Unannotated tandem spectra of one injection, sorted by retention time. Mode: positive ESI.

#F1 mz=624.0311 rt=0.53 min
strong (>30%): 622.0286
medium (5-30%): 540.0042
weak (<5%): 393.9683 477.9873 558.0140

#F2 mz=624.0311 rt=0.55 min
strong (>30%): 622.0287
medium (5-30%): 540.0040
weak (<5%): 393.9686 477.9866 558.0144

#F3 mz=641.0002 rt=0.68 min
strong (>30%): 602.0165
medium (5-30%): 290.0179 359.1660 393.9698 430.5296 477.9854 501.9844 519.9847 542.0002 559.9075 562.0142 582.0135 603.0310 641.0008

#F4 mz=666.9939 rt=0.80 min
strong (>30%): 622.0254
medium (5-30%): 112.0531 331.9571 342.1754 399.3652 407.8230 447.0469 476.0116 539.9962 558.0178 570.5835 602.0225 623.0316 643.3019

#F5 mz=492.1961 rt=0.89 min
strong (>30%): 172.0429 190.0532 208.0627 265.1193 283.1321 284.0394 285.1272 302.0487 303.1366 379.1120 397.1254
medium (5-30%): 191.0559 266.0294 301.1428

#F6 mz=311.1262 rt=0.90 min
strong (>30%): 114.0897 152.0366 170.0499 188.0590 198.0405 199.0432 216.0525 234.0652
medium (5-30%): 150.0528 198.0906 206.0680 255.1504 266.2287 299.1029

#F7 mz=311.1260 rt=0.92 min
strong (>30%): 114.0906 170.0475 188.0582 198.0423 216.0522
medium (5-30%): 152.0400 168.0335 186.0165 198.0901 199.0460 217.0532 234.0627 281.0946 299.0994

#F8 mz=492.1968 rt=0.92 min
strong (>30%): 172.0426 190.0537 208.0641 283.1314 284.0401 285.1262 302.0508 303.1353 379.1136 397.1241
medium (5-30%): 265.1198 266.0279 301.1403 304.1410

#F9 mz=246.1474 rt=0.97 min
strong (>30%): 136.0721 151.0745 152.0367 170.0471 188.0565
medium (5-30%): 114.0906 133.0644 142.0688 153.0420 160.0790 189.0622 199.1124 204.9204 206.0686

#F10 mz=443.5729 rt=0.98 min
strong (>30%): 152.0364 170.0239 170.0518 215.0337 232.0264 233.0375 251.0544 281.0925 282.0946 283.0939 299.1020 300.1065 301.1092
medium (5-30%): 214.0149

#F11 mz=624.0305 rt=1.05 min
strong (>30%): 622.0284
medium (5-30%): 477.9873 540.0042
weak (<5%): 393.9688 558.0148

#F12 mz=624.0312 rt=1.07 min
strong (>30%): 622.0287
medium (5-30%): 540.0046
weak (<5%): 477.9878 558.0140

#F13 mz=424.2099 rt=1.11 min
strong (>30%): 198.0425 216.0530
medium (5-30%): 170.0480 188.0583 199.0456 217.0564 234.0639 311.1257 312.1314 329.1374
weak (<5%): 152.0376

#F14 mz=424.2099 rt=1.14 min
strong (>30%): 198.0424 216.0532 311.1260
medium (5-30%): 170.0476 199.0450 217.0561 234.0631 235.0649 329.1371
weak (<5%): 152.0369 188.0592

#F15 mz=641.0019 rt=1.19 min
strong (>30%): 540.0004 602.0208
medium (5-30%): 268.9209 298.9620 336.9448 355.9678 378.9801 411.9539 455.9866 472.8574 481.0577 599.9880 603.0215 637.9674

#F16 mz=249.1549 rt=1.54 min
strong (>30%): 136.0719
medium (5-30%): 98.0659 114.0716 115.9574 118.0589 123.0831 125.0136 137.0785 162.8891 175.1175 184.9396 202.0622 212.1451 227.9532

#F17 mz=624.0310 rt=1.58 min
strong (>30%): 622.0283
medium (5-30%): 477.9867 540.0037
weak (<5%): 558.0134

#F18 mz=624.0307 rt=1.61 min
strong (>30%): 622.0285
medium (5-30%): 540.0037
weak (<5%): 393.9685 477.9877 558.0129

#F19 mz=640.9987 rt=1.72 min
strong (>30%): 602.0190
medium (5-30%): 152.0403 244.1614 247.9310 271.8854 388.7941 501.9874 562.0219 582.0203 601.9076 603.0137 604.0242 632.2731 637.9796

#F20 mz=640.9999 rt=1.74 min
strong (>30%): 602.0159
medium (5-30%): 109.0977 141.0999 289.9166 310.1858 346.8498 518.0082 538.0180 540.0088 565.7083 582.0070 603.0363 617.9732 637.9792

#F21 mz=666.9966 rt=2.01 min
strong (>30%): 540.0013 622.0256
medium (5-30%): 126.0559 304.9756 313.9340 330.0514 375.9754 456.9935 502.9963 557.2349 581.9498 582.0040 602.0200 623.0303

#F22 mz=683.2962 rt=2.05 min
strong (>30%): 622.0225
medium (5-30%): 216.0921 222.0822 235.1061 253.1178 259.1443 273.1259 301.1898 312.1685 365.9755 500.2169 500.2673 506.1353 623.0262

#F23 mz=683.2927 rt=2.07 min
strong (>30%): 198.0825 622.0268 623.0262
medium (5-30%): 125.9956 166.0910 216.0978 253.1160 292.1309 328.1628 338.1352 342.1395 506.4482 540.0023 683.2951

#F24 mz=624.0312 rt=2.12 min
strong (>30%): 622.0280
medium (5-30%): 540.0039
weak (<5%): 393.9682 475.9917 477.9874 558.0137

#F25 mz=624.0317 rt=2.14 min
strong (>30%): 622.0283
medium (5-30%): 540.0040
weak (<5%): 393.9687 477.9872 558.0134

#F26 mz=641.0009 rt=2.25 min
strong (>30%): 602.0220
medium (5-30%): 110.0693 127.0419 136.0693 244.0806 374.9507 416.4991 456.0027 540.0620 562.0091 582.0054 583.0180 603.0179 638.9883

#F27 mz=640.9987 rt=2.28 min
strong (>30%): 602.0192
medium (5-30%): 309.9526 310.9941 328.6660 330.9510 333.0154 455.9953 518.0075 540.0023 553.6368 574.8647 582.0111 603.0208 622.0250

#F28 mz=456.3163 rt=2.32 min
strong (>30%): 129.1010 229.1505
medium (5-30%): 107.8843 110.0719 115.0886 130.0831 136.0714 175.1205 186.0945 216.1299 223.1030 244.1707 295.1916 345.2100

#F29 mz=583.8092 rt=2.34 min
strong (>30%): 120.0789 129.1012 131.0811 141.0654 159.0767 198.0852 216.0958 276.1689 558.0104
medium (5-30%): 130.0852 145.0622 259.1358 328.1588 475.9831

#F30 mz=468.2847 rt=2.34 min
strong (>30%): 169.1316 197.1268 286.1725
medium (5-30%): 129.1018 141.1019 157.1313 169.0929 170.1378 173.1263 175.1183 189.1180 199.1047 227.1009 255.1450

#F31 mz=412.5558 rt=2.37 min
strong (>30%): 129.1008 136.0750 187.1064 193.0953
medium (5-30%): 147.1117 155.1163 157.1312 185.1256 200.1384 221.0900 258.1421 279.0959 336.1173 384.2588

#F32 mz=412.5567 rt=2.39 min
strong (>30%): 129.1014 130.0840 136.0748 155.1159 187.1062 193.0952
medium (5-30%): 110.0696 119.0485 147.1118 183.1111 222.1246 256.1647 258.1426 276.1523

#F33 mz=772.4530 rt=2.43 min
strong (>30%): 772.4511
medium (5-30%): 129.0659 130.0852 147.1101 256.1631 258.1051 259.1070 260.1964 331.2276 353.1815 354.1767 425.1929 442.2258 495.2584

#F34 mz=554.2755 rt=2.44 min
strong (>30%): 136.0719 157.1299 185.1238 256.1588 336.1115
medium (5-30%): 102.0529 129.0986 130.0832 143.0771 147.1094 187.1030 258.1372 279.0899 407.1445

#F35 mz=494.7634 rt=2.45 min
strong (>30%): 129.0998 131.0774 136.0709 145.0585 175.1129 244.0866 271.1683 369.1436 386.1698 456.2850
medium (5-30%): 120.0771 130.0611 173.1248 471.2546

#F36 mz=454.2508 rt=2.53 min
strong (>30%): 120.0789 136.0749 175.1177
medium (5-30%): 116.0740 129.1011 154.0970 155.0798 172.1059 183.0762 197.1273 207.1090 229.1550 249.1579 258.1425

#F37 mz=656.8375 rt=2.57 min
strong (>30%): 184.1051 185.0897 212.1011 245.0742 280.1639 325.1823 348.1876 645.3506 646.3599
medium (5-30%): 147.1126 167.0798 313.1466 534.8060 535.2996

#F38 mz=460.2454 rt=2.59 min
strong (>30%): 120.0820 129.1008 173.0906 283.1714
medium (5-30%): 147.1120 169.0938 180.0744 181.1327 186.1216 201.0850 242.1441 260.1969 268.1609 414.2701

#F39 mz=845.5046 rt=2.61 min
strong (>30%): 845.5045
medium (5-30%): 244.1265 260.1944 272.1566 313.1493 331.1582 331.2323 343.1948 402.2700 426.2301 469.2366 515.2838 568.3047 586.3199

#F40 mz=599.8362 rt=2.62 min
strong (>30%): 127.0860 141.0636 147.1122 155.0797 169.1317 197.1287 198.0854 240.0969 248.1592 330.1633 413.2007 492.2891 492.7896 526.2808

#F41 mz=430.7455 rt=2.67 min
strong (>30%): 120.0795 129.1006 139.0860 159.0879 201.1225 217.1347 233.1622 258.1393
medium (5-30%): 147.1094 197.1331 214.1212 279.1971 299.1819 376.1883

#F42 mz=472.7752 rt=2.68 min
strong (>30%): 169.1353 231.1153 242.1520 428.2661
medium (5-30%): 120.0819 143.1186 158.0942 197.1284 215.1163 217.1353 232.1408 276.1365 411.2378 429.2697

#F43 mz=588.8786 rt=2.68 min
strong (>30%): 147.1148 169.1347 197.1296 325.1898 539.3433 539.8444
medium (5-30%): 130.0881 183.1508 260.1988 298.1763 307.0052 470.3374 521.3126 540.3459

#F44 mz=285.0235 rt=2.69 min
strong (>30%): 108.0459 156.0129
medium (5-30%): 92.0507 109.0484 130.0179 157.0160
weak (<5%): 132.0150 158.0086

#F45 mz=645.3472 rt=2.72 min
strong (>30%): 217.1335 242.1129 245.1283 285.0211
medium (5-30%): 120.0818 155.0808 214.1161 218.1347 268.1299 302.1524 361.1849 387.2032 432.2251 460.2181

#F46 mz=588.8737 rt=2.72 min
strong (>30%): 156.0114 285.0204 307.0024
medium (5-30%): 108.0433 147.1121 169.1339 287.0183 308.0046 308.9982 325.0107 325.1878 340.9761 358.9889 539.8375

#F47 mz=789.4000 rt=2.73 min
strong (>30%): 789.3988
medium (5-30%): 175.1117 287.1316 356.1494 374.1597
weak (<5%): 146.0568 156.0040 174.0515 229.1214 282.1651 285.0096 300.1566 357.1525 455.2158

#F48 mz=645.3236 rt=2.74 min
strong (>30%): 129.0965 156.0053 169.1249 217.1278 268.1229 285.0100 287.0113 341.1447
medium (5-30%): 108.0395 255.1093 256.1211 341.1820 358.9810 624.9613

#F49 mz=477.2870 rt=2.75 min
strong (>30%): 155.0755 199.1722 227.1666 284.1139
medium (5-30%): 127.0814 129.0955 147.1077 187.0625 200.1746 218.1430 256.1195 331.2197 369.1998 397.1937

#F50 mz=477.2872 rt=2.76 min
strong (>30%): 155.0755 199.1727 227.1650 284.1129
medium (5-30%): 127.0827 129.0976 147.1065 156.0780 218.1409 300.1425 331.2207 369.1972 397.1921 398.1924

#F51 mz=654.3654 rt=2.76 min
strong (>30%): 130.0816 147.1079 203.1136 260.1871 539.3159 539.8187 540.3189 608.3167
medium (5-30%): 158.0925 169.1277 231.1067 242.1748 285.0080 325.1742

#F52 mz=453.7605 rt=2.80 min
strong (>30%): 130.0909 136.0734 141.0637 147.1123 159.0726 199.1759 207.1081 229.1195 235.1020 260.1920 279.1151
medium (5-30%): 129.1015 140.0612 187.0694

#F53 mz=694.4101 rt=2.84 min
strong (>30%): 185.1637 213.1576
medium (5-30%): 129.1015 186.1654 199.1073 211.1388 214.1619 227.1006 231.1699 326.2405 329.1536 387.1952 531.7912 532.2923

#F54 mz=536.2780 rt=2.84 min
strong (>30%): 120.0798 206.0980 248.1578 251.1212 349.2062 446.2553
medium (5-30%): 104.0533 129.1028 158.0935 199.1053 201.1194 235.1038 279.1154 447.2611

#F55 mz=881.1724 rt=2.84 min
strong (>30%): 129.0991 169.0957 183.0721 270.1438 283.1352 355.1586 488.3097 608.8577 609.3592 625.3763 654.3610 654.8638 658.9025 684.4211

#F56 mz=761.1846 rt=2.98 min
strong (>30%): 129.0998 141.1008 157.0960 169.0961 173.1256 197.1300 199.1046 200.1067 226.1147 270.1425 355.1560 469.2836 624.2999 719.9171

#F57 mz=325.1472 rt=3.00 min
strong (>30%): 183.0547 193.0735 325.1459
medium (5-30%): 115.0734 170.0372 186.0610 191.0572 195.0648 197.1045 223.0845 250.1325 267.1018 295.0992 323.1731

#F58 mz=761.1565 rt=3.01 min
strong (>30%): 129.0974 141.0945 169.0889 181.0855 200.0930 227.0900 242.1370 270.1307 355.1465 419.2158 695.9474 720.8770
medium (5-30%): 328.1779 453.7573

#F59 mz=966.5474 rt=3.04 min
strong (>30%): 185.1199 200.0922 201.1115 244.1547 296.1838 297.1826 313.1693 314.1884 357.2346 385.2242 524.2567 525.3123 726.3776 839.4645

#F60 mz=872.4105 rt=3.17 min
strong (>30%): 127.0835 143.1158 260.1031 261.1084 345.1919 373.1845
medium (5-30%): 119.0867 141.0621 157.0594 175.0872 203.0824 302.1480 333.1155 391.1466

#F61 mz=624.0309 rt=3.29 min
strong (>30%): 622.0289
medium (5-30%): 540.0035
weak (<5%): 477.9870 558.0144

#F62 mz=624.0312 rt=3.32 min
strong (>30%): 622.0282
medium (5-30%): 477.9865 540.0040
weak (<5%): 393.9691 558.0144

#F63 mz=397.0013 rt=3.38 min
strong (>30%): 115.9588 169.0611 204.0307 220.0255
medium (5-30%): 130.0166 133.9701 142.0531 153.0223 168.0516 205.0381 206.0275 267.9972 269.9876 295.1932

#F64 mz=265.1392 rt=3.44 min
strong (>30%): 105.0687 107.0858 133.0646 145.0319 189.0200 207.0305 225.0411 243.0515
medium (5-30%): 134.0673 151.0738 179.0126 208.0373 226.0441 265.1416

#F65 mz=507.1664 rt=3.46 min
strong (>30%): 133.0644 189.0205 207.0299 225.0430 243.0528 375.1103
medium (5-30%): 134.0666 208.0368 265.1397 266.1716 282.0684 331.2244 339.0913 357.1013

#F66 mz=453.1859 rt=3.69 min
strong (>30%): 453.1863
medium (5-30%): 110.9805 168.0063 184.0189 231.0910 242.0910 270.0237 271.0077 296.1946 325.1654 341.2342 353.1131 390.6502 451.2164

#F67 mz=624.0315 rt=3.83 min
strong (>30%): 622.0286
medium (5-30%): 540.0043
weak (<5%): 477.9874 558.0142

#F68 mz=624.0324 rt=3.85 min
strong (>30%): 622.0284
medium (5-30%): 477.9872 540.0042
weak (<5%): 393.9688 475.9911 558.0148

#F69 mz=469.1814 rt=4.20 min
strong (>30%): 469.1793
medium (5-30%): 86.0993 100.9329 133.0633 141.1471 167.9355 184.0755 186.9653 238.1086 251.9314 267.1082 277.1946 311.2554 375.1510

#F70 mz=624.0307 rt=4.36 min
strong (>30%): 622.0286
medium (5-30%): 477.9880 540.0046
weak (<5%): 393.9684 475.9915 558.0140

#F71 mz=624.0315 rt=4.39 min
strong (>30%): 622.0284
medium (5-30%): 477.9882 540.0039
weak (<5%): 393.9691 558.0146

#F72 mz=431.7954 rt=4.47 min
strong (>30%): 133.0636
medium (5-30%): 105.0708 110.0861 134.0658 151.0743 155.0354 210.1175 217.2625 263.1776 277.1584 297.1315 317.1684 347.1831 387.2690

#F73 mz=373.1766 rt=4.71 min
strong (>30%): 175.0146 215.0923 233.1017
medium (5-30%): 121.1027 167.9999 193.0240 197.0831 229.9268 231.0762 261.0484 288.9764 308.9911 317.1132 355.9447

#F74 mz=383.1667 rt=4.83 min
strong (>30%): 175.0139 331.1280
medium (5-30%): 227.0460 231.0743 275.0654
weak (<5%): 147.1164 176.0237 193.0228

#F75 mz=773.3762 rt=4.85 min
strong (>30%): 331.1293 387.1914
medium (5-30%): 175.0141 231.0764 275.0656 332.1324 388.1954
weak (<5%): 333.1343

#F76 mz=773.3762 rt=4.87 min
strong (>30%): 331.1288 387.1916
medium (5-30%): 133.0630 175.0163 184.0743 231.0754 275.0658 332.1344 388.1948 389.1968 437.1915
weak (<5%): 330.9113 407.1939 453.1841

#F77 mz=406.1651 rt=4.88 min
strong (>30%): 175.0147 331.1281
medium (5-30%): 161.9847 176.0165 177.0220 227.0492 231.0772 259.1219 275.0655 332.1338 333.1364 348.2245 363.3448 387.1931

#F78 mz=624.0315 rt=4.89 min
strong (>30%): 622.0283
medium (5-30%): 540.0039
weak (<5%): 393.9683 477.9879 558.0141

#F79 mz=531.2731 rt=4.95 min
strong (>30%): 119.0857
medium (5-30%): 120.0887 133.0641 135.0795 263.1263

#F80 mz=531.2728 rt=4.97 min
strong (>30%): 119.0853
medium (5-30%): 120.0888 133.0640 135.0800 263.1260
weak (<5%): 107.0853 118.0849 129.0527

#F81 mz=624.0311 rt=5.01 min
strong (>30%): 622.0285
medium (5-30%): 540.0037
weak (<5%): 393.9693 477.9865 558.0134

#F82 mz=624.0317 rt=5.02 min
strong (>30%): 622.0284
medium (5-30%): 540.0036
weak (<5%): 477.9873 558.0146

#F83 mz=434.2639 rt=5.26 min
strong (>30%): 58.9569 105.0710 107.0866 109.1018 119.0841 133.0646 135.0762 136.0819 158.8553 233.0715 281.1569 303.1176 357.2289 391.1409

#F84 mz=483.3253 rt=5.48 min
strong (>30%): 184.0719
medium (5-30%): 104.1060 125.0004 185.0759 464.3109
weak (<5%): 123.1140 166.0615 258.1090 299.2580 483.3250

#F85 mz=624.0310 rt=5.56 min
strong (>30%): 622.0284
medium (5-30%): 477.9877 540.0040
weak (<5%): 558.0149

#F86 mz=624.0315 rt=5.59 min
strong (>30%): 622.0277
medium (5-30%): 540.0043
weak (<5%): 477.9875 558.0139

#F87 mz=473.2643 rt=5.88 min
strong (>30%): 313.2716 433.2302
medium (5-30%): 184.0703 195.0022 253.1353 254.0152 284.0645 314.2705 337.2079 405.1625 415.2197 419.1337 431.1895 434.2307

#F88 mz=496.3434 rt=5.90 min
strong (>30%): 104.1075 184.0748
medium (5-30%): 125.0000 185.0760 313.2726 478.3282 496.3405
weak (<5%): 166.0621 258.1095

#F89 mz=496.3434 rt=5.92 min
strong (>30%): 104.1073 184.0743
medium (5-30%): 124.9998 185.0760 313.2724 478.3275 496.3395
weak (<5%): 166.0619 258.1090

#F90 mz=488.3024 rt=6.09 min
strong (>30%): 257.1500 281.1564 380.2278
medium (5-30%): 235.1694 258.1526 263.1483 272.1507 273.1459 275.1606 290.1601 371.2200 380.7309 381.2318 389.2327

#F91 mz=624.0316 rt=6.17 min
strong (>30%): 622.0283
medium (5-30%): 477.9872 540.0034
weak (<5%): 393.9689 475.9918 558.0145 624.0334

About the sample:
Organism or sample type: Homo sapiens
MS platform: maXis
Preparation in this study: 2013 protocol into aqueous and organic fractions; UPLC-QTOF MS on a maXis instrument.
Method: organic extract, maXis
Material: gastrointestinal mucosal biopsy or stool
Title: Human dataset
Tags: Human, Gastrointestinal tract
